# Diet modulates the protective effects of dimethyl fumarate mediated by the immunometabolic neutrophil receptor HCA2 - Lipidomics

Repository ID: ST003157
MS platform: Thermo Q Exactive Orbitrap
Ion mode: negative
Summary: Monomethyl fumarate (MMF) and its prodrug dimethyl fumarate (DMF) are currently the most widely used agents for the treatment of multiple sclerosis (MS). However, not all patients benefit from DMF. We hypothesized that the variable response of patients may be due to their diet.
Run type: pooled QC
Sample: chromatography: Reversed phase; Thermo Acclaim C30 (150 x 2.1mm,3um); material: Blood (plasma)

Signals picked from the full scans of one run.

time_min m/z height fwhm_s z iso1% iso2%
8.05 1155.4841 2.0e5 16 1 54 -
8.05 880.5329 1.6e5 16 - - -
8.05 1819.0302 1.6e5 25 1 162 -
8.05 2533.6027 1.3e5 18 - - -
8.05 1949.0577 1.3e5 33 - - -
8.05 1589.0639 1.2e5 13 - - -
8.05 823.5982 1.2e5 19 - - -
8.05 2670.5752 8.6e4 18 1 116 -
8.10 969.4941 7.4e5 13 1 55 16
8.10 1098.5104 5.7e5 22 1 54 19
8.10 1037.4819 5.3e5 13 1 47 -
8.10 1166.4976 3.5e5 22 1 45 -
8.10 1105.4685 2.5e5 13 1 47 -
8.10 1234.4848 1.9e5 24 1 50 -
8.10 719.4884 1.5e5 12 - - -
8.10 1036.5511 1.3e5 19 - - -
8.10 1302.4701 1.1e5 16 - - -
8.10 378.1537 6.9e4 12 - - -
8.16 1542.8304 3.6e5 12 1 104 -
8.16 778.5413 1.3e5 12 - - -
8.16 926.5932 1.2e5 16 - - -
8.21 888.5019 5.5e5 12 1 57 -
8.21 995.5121 4.1e5 12 - - -
8.21 1063.4983 2.7e5 12 - - -
8.21 808.5139 2.5e5 12 - - -
8.21 804.5192 1.6e5 18 - - -
8.21 906.5488 1.6e5 12 - - -
8.21 1854.0591 8.8e4 12 1 112 -
8.26 1004.5082 7.7e5 9 1 43 -
8.26 784.5508 5.1e5 12 1 47 -
8.26 1072.4953 4.3e5 9 1 55 -
8.26 1140.4834 2.4e5 12 - - -
8.26 1625.0797 2.1e5 24 - - -
8.26 1786.0664 1.5e5 44 1 100 -
8.26 1694.0643 1.4e5 9 - - -
8.26 946.5720 8.6e4 15 - - -
8.26 560.4765 7.6e4 15 - - -
8.30 1222.7843 6.1e5 12 - - -
8.30 1054.5229 5.6e5 30 1 54 -
8.30 1545.0951 1.7e5 20 - - -
8.30 1810.0517 1.6e5 19 - - -
8.36 1674.0958 4.3e5 17 1 72 -
8.36 1595.1112 3.3e5 9 - - -
8.36 1701.1167 2.7e5 27 - - -
8.36 1571.1081 2.7e5 20 - - -
8.36 1860.0802 2.6e5 18 1 125 -
8.36 1757.0851 2.4e5 21 1 132 -
8.36 908.5182 1.6e5 21 - - -
8.36 935.5363 1.4e5 21 - - -
8.41 1632.1175 7.4e5 21 - - -
8.41 1634.1244 7.3e5 14 1 76 -
8.41 602.4828 5.8e5 14 - - -
8.41 894.5875 5.3e5 18 1 66 -
8.41 932.5647 3.9e5 18 - - -
8.41 791.4840 3.6e5 14 - - -
8.41 867.5489 3.6e5 24 - - -
8.41 1620.1201 3.3e5 14 - - -
8.41 770.5107 3.1e5 13 - - -
8.41 2497.6550 2.8e5 14 1 66 -
8.41 1703.1182 2.0e5 18 - - -
8.41 764.5549 1.5e5 18 - - -
8.41 2543.6362 1.3e5 20 - - -
8.47 2488.6866 6.7e5 14 - - -
8.47 688.4930 5.4e5 14 - - -
8.47 557.4574 5.1e5 35 1 34 -
8.47 2384.6873 5.1e5 12 1 140 77
8.47 737.5379 3.6e5 14 - - -
8.47 1587.1052 2.8e5 14 - - -
8.47 1570.1100 1.5e5 20 - - -
8.47 780.5188 1.5e5 14 - - -
8.54 745.5040 7.5e5 15 - - -
8.54 1750.1180 7.2e5 18 1 137 -
8.54 820.5721 7.0e5 17 1 49 -
8.54 890.5930 4.9e5 24 1 46 -
8.54 846.5875 3.9e5 14 - - -
8.54 2452.6701 3.0e5 14 1 135 -
8.54 2556.6744 2.7e5 18 - - -
8.54 1715.1082 2.2e5 18 - - -
8.54 2432.6564 1.4e5 20 - - -
8.61 1012.5513 7.5e5 14 - - -
8.61 866.5472 2.1e5 14 - - -
8.61 771.5192 2.1e5 20 - - -
8.61 932.4929 9.6e4 20 - - -
8.66 818.5170 3.4e5 14 - - -
8.66 2482.6729 1.5e5 28 - - -
8.70 659.5136 4.9e5 13 - - -
8.70 1424.8277 4.7e5 20 1 69 -
8.77 1564.1975 7.9e5 14 1 83 -
8.77 713.5600 7.2e5 17 - - -
8.77 1530.1292 3.5e5 20 - - -
8.77 1547.0893 2.6e5 24 - - -
8.82 2407.6502 4.7e5 14 1 161 -
8.82 908.5643 3.9e5 14 - - -
8.82 1599.0989 3.9e5 14 - - -
8.82 1624.1411 3.0e5 27 - - -
8.89 2434.6637 3.5e5 14 - - -
8.89 747.5172 2.3e5 23 - - -
8.89 1813.0790 2.2e5 17 - - -
8.94 847.5342 6.2e5 21 - - -
8.94 2331.6792 4.9e5 34 - - -
